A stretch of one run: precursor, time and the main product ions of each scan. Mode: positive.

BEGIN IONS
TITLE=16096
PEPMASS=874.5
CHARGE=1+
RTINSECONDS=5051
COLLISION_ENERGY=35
856.6 100
855.8 56
752.1 47
772.9 40
841.5 30
751.4 29
819.7 25
747.3 25
749.8 22
838.4 16
828.9 15
814.0 13
344.3 13
812.4 12
520.0 11
538.5 8
767.0 8
609.4 8
507.5 8
END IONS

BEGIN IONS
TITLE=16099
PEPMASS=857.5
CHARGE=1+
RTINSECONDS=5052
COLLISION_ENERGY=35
821.1 100
795.6 80
837.6 77
513.3 72
689.9 72
613.2 71
534.6 71
839.5 63
804.5 61
697.1 60
439.3 50
653.5 45
535.5 38
586.8 30
783.0 27
798.3 25
838.4 25
END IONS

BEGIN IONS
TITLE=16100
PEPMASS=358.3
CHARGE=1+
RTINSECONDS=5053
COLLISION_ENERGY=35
340.3 100
END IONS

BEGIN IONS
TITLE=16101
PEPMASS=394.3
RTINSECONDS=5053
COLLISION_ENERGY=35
376.3 100
362.5 63
289.2 19
341.4 19
350.2 13
377.3 13
283.3 10
351.1 9
330.4 9
337.8 7
293.4 6
273.4 6
279.4 5
347.7 4
272.6 4
348.5 4
358.5 3
310.5 3
END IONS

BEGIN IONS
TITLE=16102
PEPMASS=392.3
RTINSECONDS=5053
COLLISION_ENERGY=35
374.3 100
END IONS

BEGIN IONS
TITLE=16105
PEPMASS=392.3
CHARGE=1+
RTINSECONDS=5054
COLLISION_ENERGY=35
374.3 100
END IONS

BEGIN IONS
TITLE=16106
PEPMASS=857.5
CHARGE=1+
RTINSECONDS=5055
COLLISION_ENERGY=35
839.8 100
519.6 74
835.2 60
741.5 60
830.1 43
445.3 36
683.5 34
513.3 33
813.8 26
804.5 26
669.6 25
332.2 24
482.5 24
505.6 23
716.8 19
795.8 19
692.8 18
448.5 16
685.2 12
451.9 12
302.4 10
765.4 8
797.6 6
END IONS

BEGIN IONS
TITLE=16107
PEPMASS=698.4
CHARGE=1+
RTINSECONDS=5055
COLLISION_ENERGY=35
339.5 100
357.4 92
412.6 54
680.6 53
667.2 43
524.6 30
436.3 20
265.0 20
679.7 19
581.5 17
587.1 16
668.7 15
265.7 13
456.4 13
309.2 10
END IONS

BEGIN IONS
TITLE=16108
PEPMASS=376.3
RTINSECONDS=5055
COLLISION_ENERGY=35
330.4 100
312.4 95
358.1 68
341.3 34
166.1 25
359.2 10
327.1 8
137.0 7
214.3 5
199.1 3
119.9 3
273.5 3
331.1 3
END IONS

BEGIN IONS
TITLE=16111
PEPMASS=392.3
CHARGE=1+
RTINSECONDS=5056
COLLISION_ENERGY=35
374.3 100
END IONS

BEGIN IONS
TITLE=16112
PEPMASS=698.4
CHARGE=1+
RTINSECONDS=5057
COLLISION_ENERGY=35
357.1 100
339.4 42
680.3 39
413.2 34
680.9 30
527.4 23
493.2 19
610.8 19
420.2 13
295.4 12
663.0 11
521.6 9
508.5 8
430.9 8
583.2 8
401.3 8
501.5 8
517.3 7
681.9 7
283.3 7
506.5 7
386.6 6
594.5 6
542.4 5
557.5 5
637.5 5
301.4 5
523.3 5
END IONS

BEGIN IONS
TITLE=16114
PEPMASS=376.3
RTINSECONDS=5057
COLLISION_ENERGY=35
358.2 100
330.4 93
312.4 85
341.3 34
165.9 14
364.6 7
359.3 7
194.5 6
327.3 5
259.7 5
331.4 5
344.9 5
345.5 5
231.3 4
227.0 4
268.4 4
277.3 4
286.1 4
158.0 3
END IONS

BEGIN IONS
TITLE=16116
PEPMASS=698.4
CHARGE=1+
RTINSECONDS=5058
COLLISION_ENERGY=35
357.3 100
339.2 83
205.8 24
265.2 18
418.4 16
679.7 16
399.5 15
572.4 15
680.6 14
662.3 12
435.5 12
475.1 10
455.3 10
445.2 10
578.2 9
652.4 9
671.6 8
555.4 8
674.4 8
638.5 8
423.2 7
326.3 7
429.7 7
525.3 6
503.4 6
527.3 6
519.2 6
380.3 6
END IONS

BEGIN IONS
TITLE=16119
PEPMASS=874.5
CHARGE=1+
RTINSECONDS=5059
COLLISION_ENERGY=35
495.1 100
721.8 68
663.2 64
856.2 59
757.2 58
622.8 47
365.7 34
735.0 23
813.5 19
END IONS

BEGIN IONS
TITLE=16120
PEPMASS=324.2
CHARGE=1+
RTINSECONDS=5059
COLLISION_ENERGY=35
268.2 100
END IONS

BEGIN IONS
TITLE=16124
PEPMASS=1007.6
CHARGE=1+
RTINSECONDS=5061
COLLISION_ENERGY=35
793.0 100
504.3 86
607.7 81
486.5 72
END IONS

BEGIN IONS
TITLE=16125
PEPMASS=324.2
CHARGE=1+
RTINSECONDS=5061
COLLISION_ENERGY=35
268.1 100
END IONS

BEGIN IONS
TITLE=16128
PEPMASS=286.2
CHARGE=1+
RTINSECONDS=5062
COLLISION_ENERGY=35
268.1 100
132.0 64
240.0 32
85.9 7
END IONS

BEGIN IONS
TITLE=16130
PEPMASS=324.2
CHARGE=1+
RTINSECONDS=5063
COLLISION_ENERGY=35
268.2 100
END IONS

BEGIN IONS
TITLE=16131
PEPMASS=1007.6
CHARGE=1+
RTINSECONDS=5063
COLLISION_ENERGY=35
860.8 100
961.4 80
680.7 74
806.0 48
609.6 44
837.5 31
951.9 26
504.3 26
645.2 26
END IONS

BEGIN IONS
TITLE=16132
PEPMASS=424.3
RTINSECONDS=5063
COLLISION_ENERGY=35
406.3 100
270.4 34
252.4 4
END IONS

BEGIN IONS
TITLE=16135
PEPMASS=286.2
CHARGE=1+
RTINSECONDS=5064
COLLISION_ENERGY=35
268.1 100
132.0 70
240.1 35
86.0 6
END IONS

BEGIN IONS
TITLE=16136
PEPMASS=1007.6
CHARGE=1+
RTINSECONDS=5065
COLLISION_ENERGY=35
963.9 100
845.3 62
722.5 36
631.6 32
812.3 29
664.4 28
882.7 25
989.3 23
935.8 16
621.3 15
END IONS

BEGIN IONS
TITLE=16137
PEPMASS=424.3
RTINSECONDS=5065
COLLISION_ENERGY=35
406.4 100
270.4 25
252.2 6
381.1 4
END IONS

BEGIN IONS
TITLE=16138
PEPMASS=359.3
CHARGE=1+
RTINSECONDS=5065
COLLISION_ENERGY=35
341.3 100
340.4 84
251.1 20
265.2 10
342.2 7
247.3 6
323.3 5
322.4 5
END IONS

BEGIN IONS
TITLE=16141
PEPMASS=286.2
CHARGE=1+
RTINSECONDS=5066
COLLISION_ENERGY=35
268.1 100
132.1 60
240.1 32
86.0 6
END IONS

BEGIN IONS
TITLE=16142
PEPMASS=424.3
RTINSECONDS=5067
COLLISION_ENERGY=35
406.3 100
270.4 30
252.3 4
END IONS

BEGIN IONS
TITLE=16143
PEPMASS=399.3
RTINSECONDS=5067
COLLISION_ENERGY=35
381.3 100
311.2 20
297.3 16
283.3 12
285.2 11
358.0 11
299.3 10
353.5 9
325.3 9
313.3 8
227.3 8
269.1 8
295.3 8
268.1 7
326.4 7
241.2 6
282.2 5
327.4 5
363.4 5
249.1 5
206.8 4
255.1 4
243.2 4
184.1 4
305.1 4
366.5 4
333.3 4
317.1 3
END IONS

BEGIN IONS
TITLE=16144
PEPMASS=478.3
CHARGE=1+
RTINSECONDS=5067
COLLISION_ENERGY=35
460.3 100
337.3 93
409.0 5
417.3 5
268.0 3
341.2 3
END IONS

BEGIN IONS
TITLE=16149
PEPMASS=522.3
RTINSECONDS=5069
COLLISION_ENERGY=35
337.3 100
504.0 31
476.7 5
318.6 4
END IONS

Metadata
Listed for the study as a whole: food metagenome, blank sample
MS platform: LTQ-FT (Thermo Fisher Scientific)
Sample: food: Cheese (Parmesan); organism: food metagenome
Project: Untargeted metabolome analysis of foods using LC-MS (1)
